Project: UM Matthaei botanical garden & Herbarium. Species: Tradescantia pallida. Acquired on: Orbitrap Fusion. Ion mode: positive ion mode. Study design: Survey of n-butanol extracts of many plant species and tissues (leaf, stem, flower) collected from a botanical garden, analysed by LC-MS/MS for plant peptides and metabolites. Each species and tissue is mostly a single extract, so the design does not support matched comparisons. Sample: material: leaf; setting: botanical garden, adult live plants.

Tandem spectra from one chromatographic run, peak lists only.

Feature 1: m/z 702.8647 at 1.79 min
430.9146;52
362.9262;186
294.9383;59
242.9254;15
226.9514;999
158.9641;165
90.9771;84

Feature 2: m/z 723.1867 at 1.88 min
674.2728;40
599.7070;34
469.2371;39
441.0914;999
399.0805;544
381.0714;476
351.0604;126
348.7626;35
333.0516;38
321.0490;353
311.7278;36
291.0382;141
279.0373;185
261.0281;364
117.9275;29
106.1019;29
73.9087;30

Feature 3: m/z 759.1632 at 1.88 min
745.9308;78
547.1319;51
441.0909;877
435.0571;112
417.0468;999
399.0807;210
381.0705;266
351.0611;87
336.8058;80
321.0500;404
291.0387;146
290.1077;52
279.0383;202
261.0283;491
244.1020;56
184.0761;48
131.9577;48
82.8859;60

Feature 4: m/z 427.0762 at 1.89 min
427.0752;233
399.0804;44
381.0714;34
351.0585;61
336.7759;37
321.0493;410
291.0393;199
279.0385;537
273.0289;80
265.0227;138
261.0281;999
243.0172;146
237.0281;58
231.0193;28
219.0181;105
201.0070;133
189.0070;122
182.9972;28
177.0072;32
170.9958;78
158.9967;43
98.9764;36

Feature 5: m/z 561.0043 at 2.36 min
547.7610;31
479.1654;31
384.1613;33
368.9735;51
342.9962;39
324.9868;68
299.0067;115
280.9974;37
273.0278;136
255.0184;86
247.0487;49
230.9805;56
229.0387;35
223.0129;164
205.0020;999
186.9915;559
179.0224;165
168.9808;46
161.0124;342
143.0013;90
120.8800;26

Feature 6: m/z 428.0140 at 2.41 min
386.9858;78
342.9956;69
336.7680;61
336.7316;49
299.0077;55
291.0376;37
280.9963;33
267.0030;82
248.9916;688
230.9812;268
223.0125;111
212.9700;48
205.0020;999
186.9914;593
179.0222;80
168.9815;54
161.0122;205
143.0013;50
107.0505;31
79.9818;26
56.9656;59

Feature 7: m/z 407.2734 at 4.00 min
407.2731;999
390.2446;16
389.2623;22
265.7369;12
235.1160;271
234.1125;193
231.2260;129
230.2224;124
194.0692;13
192.1462;17
186.8193;12
178.0581;109
177.0545;142
156.1381;16
145.0286;14
133.1011;16
132.0774;11
74.0087;11
66.0205;11

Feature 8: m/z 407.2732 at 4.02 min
407.2731;999
399.1903;10
390.2469;18
389.2613;15
235.1160;246
234.1122;207
231.2261;160
230.2227;121
226.1300;9
213.1972;15
178.0581;125
177.0546;174
156.1382;21
145.0285;11

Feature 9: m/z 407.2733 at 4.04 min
407.2729;999
390.2475;21
389.2612;18
336.6544;14
305.1873;9
296.2728;10
235.1158;244
234.1124;194
231.2258;122
230.2227;112
178.0579;104
177.0545;135
157.1416;12
156.1383;21
145.0288;14
134.1153;9
134.1033;8

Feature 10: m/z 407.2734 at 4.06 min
407.2728;999
390.2451;20
389.2616;17
388.3191;10
336.6927;12
274.2756;13
235.1157;261
234.1121;169
231.2260;131
230.2225;121
178.0579;121
177.0547;131
157.1413;18
156.1383;33
146.0319;12

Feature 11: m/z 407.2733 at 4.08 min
407.2729;999
395.2194;10
390.2467;23
389.2610;15
375.1537;17
343.1294;39
290.1416;10
235.1158;272
234.1123;202
231.2257;117
230.2226;88
222.1122;22
222.0764;17
178.0579;96
177.0545;139
157.1418;19
156.1383;21

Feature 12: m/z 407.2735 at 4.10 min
407.2730;999
390.2470;34
375.1547;41
343.1294;56
235.1159;300
234.1355;16
234.1125;225
231.2260;123
230.2224;86
222.1129;40
222.0772;17
178.0579;99
177.0545;133
156.1388;15
146.0315;12

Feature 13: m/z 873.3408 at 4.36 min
855.3267;134
823.2972;111
693.2755;391
675.2626;82
661.2507;468
643.2367;61
528.2827;56
427.1471;79
373.1394;999
341.1138;389
321.1436;73
313.1178;182
303.1338;217
297.1239;103
285.1237;139
117.0262;46
89.8965;57

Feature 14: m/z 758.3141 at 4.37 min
758.3123;999
745.9711;89
600.1694;470
570.2799;202
554.9599;80
552.2688;455
412.1383;208
394.1288;342
366.1329;80
337.0695;129
309.0763;580
239.9120;67
216.2071;501
199.1800;135
189.0393;187
142.1219;106
89.0221;68

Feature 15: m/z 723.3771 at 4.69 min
723.3759;999
708.4019;63
399.2708;825
347.0923;266
337.9622;64
307.8120;62
145.8554;57
52.9376;45

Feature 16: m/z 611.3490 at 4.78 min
515.2700;999
503.2692;211
473.2599;154
472.2255;185
471.2417;263
439.2176;725
396.1753;269
315.1769;168
313.1619;159
311.1937;182
293.1826;178
283.1509;415
253.1406;431
239.1247;209
237.1093;532
227.1252;193
225.1094;354
223.1299;378
209.1145;210
207.0984;484
195.0989;548
165.0882;171

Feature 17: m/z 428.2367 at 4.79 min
414.2200;21
408.1021;25
352.2210;26
352.1835;314
334.1732;999
325.2458;18
322.1734;63
308.1534;22
304.1665;26
290.1467;324
283.1516;21
269.1364;47
239.1238;35
234.1106;38
207.0988;403
177.0890;71
177.0752;22
163.0735;40
128.0826;39
103.1323;16

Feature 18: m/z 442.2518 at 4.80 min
363.4255;29
352.1839;199
334.1731;999
322.1740;59
283.1521;147
277.1522;36
234.1102;61
207.0987;511
177.0886;98
111.9216;27
82.8980;37
65.9417;22
57.9725;23
51.0086;22

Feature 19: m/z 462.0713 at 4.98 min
439.0561;69
395.0604;55
377.0536;162
371.0649;120
353.0540;999
337.0585;90
335.0436;761
323.0443;51
319.0483;74
317.0323;63
309.0652;126
307.0501;110
295.0492;215
291.0541;85
281.0338;81
277.0386;96
263.0238;78
257.0331;626
239.0224;609
221.0121;59
191.0227;56
147.0438;75

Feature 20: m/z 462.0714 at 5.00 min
439.0560;73
421.0450;96
395.0658;95
377.0533;181
371.0652;128
353.0541;752
349.0594;75
335.0434;999
317.0328;123
309.0652;74
307.0478;81
295.0488;80
281.0336;89
277.0379;83
263.0224;151
257.0332;314
239.0225;456
214.1885;103
213.1850;90
196.1781;109
178.1672;291
177.1637;215

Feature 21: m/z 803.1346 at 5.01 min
631.1345;53
613.1204;122
595.1107;63
499.0888;53
491.0825;40
481.0808;52
421.0430;137
395.0650;71
393.0487;53
377.0544;72
376.0711;41
371.0648;68
353.0544;494
335.0434;999
317.0341;103
307.0475;67
281.0331;88
277.0375;52
263.0230;78
257.0329;104
239.0226;225
221.0123;52

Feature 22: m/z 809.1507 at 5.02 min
640.1487;34
427.0607;275
383.0711;507
341.0605;999
323.0504;129
219.0242;45
209.0186;507
193.8791;32
148.9822;119
147.0441;69
142.9309;41
115.0628;26
104.9927;75
88.0462;28
82.8765;27

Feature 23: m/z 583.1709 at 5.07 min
558.2060;48
497.1683;159
479.1567;133
471.6609;45
383.1374;152
365.1264;999
353.0548;116
335.0421;202
333.1211;102
291.1109;150
279.1116;48
261.1005;448
257.0324;48
239.0233;63
237.1008;96
219.0907;358
85.9821;34
62.0790;35
50.0248;34

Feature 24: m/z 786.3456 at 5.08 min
786.3427;999
745.9968;52
600.1702;500
598.3091;240
580.3028;278
412.1388;134
394.1286;481
344.7081;46
337.0714;132
309.0747;231
303.2292;47
244.2382;433
227.2115;87
189.0394;324
170.1539;105
82.8848;43
64.0069;31

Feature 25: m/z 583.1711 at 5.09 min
561.1089;57
497.1709;171
479.1579;138
436.2325;64
404.3316;53
383.1386;149
365.1709;79
365.1268;999
353.0511;80
335.0446;167
333.1219;95
319.9533;69
291.1099;82
261.1006;460
257.0335;76
237.1012;124
219.0901;420
160.2082;56
64.0449;43

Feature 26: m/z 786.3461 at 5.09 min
786.3433;999
601.8061;33
600.1706;509
598.3149;157
580.3016;362
412.1382;112
394.1283;452
337.0709;192
311.0911;61
309.0752;193
282.2944;39
279.8685;30
251.7813;35
244.2381;458
244.0592;47
227.2108;59
189.0389;326
170.1536;104
143.0324;37
115.0391;62
54.9371;22

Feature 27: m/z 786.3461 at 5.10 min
786.3439;999
600.1714;592
598.3163;227
580.3013;296
536.4977;52
412.1397;150
394.1283;389
355.0353;53
337.0713;176
309.0760;248
244.2381;475
244.0614;47
227.2111;80
221.0316;43
189.0393;488
170.1535;98
143.0347;44
115.0394;93

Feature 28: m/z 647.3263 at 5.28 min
647.3249;534
603.3322;138
536.9429;58
399.2711;999
392.7836;51
387.9573;55
265.1448;57
187.2316;52
185.8895;53
89.8608;48

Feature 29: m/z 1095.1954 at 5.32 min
483.1001;40
409.0457;104
391.0359;108
380.8064;30
365.0560;79
360.0781;88
355.0706;46
347.0424;63
343.0349;61
337.0593;999
335.0425;31
319.0807;47
319.0485;442
317.0321;64
299.0433;266
289.0571;30
271.0486;167
257.0330;129
239.0233;80
219.0183;102
201.0077;106
147.0444;108

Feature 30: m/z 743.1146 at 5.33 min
573.5534;58
388.2624;50
365.0546;89
347.0433;136
340.8785;45
337.0596;999
333.1386;49
329.9644;53
319.0489;478
299.0432;202
271.0490;162
265.8171;50
257.0329;185
239.0227;91
219.0176;189
211.0640;47
201.0072;180
147.0440;173
99.9646;41
97.9920;53
76.9608;45

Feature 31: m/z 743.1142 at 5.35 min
409.0448;57
391.0360;65
385.0582;224
367.0478;291
365.0545;61
360.0749;82
359.0109;52
355.0688;55
347.0432;253
337.0591;999
335.0434;86
319.0489;487
317.0339;165
305.0332;77
299.0438;138
271.0497;73
257.0334;198
239.0224;309
219.0177;125
203.0023;55
201.0074;121
147.0437;148

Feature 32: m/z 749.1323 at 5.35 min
696.1295;35
568.6720;35
450.4260;32
397.0503;999
233.0031;831
209.0184;868
189.0134;453
147.0441;43
144.0179;39
62.9825;285

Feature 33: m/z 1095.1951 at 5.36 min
579.0645;37
409.0446;61
408.0757;62
391.0346;145
385.0589;342
377.0180;104
367.0486;520
365.0534;72
360.0746;68
347.0436;299
337.0589;999
335.0432;50
333.0281;37
319.0485;571
317.0280;91
299.0443;94
271.0479;87
257.0320;89
239.0226;134
219.0178;51
201.0072;61
147.0438;124

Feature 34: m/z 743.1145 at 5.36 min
409.0446;55
408.0766;57
391.0355;80
385.0591;323
377.0186;66
367.0486;476
365.0562;74
360.0757;92
347.0439;267
337.0589;999
335.0455;91
319.0489;471
317.0316;126
305.0351;67
299.0451;96
271.0500;96
257.0325;235
239.0228;361
221.0138;83
219.0177;115
201.0075;120
147.0439;234

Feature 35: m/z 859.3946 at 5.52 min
859.3918;999
745.8807;63
686.1181;52
681.8863;49
631.2583;240
379.6766;44
295.8449;45
248.2830;41
82.8760;38
61.0353;42
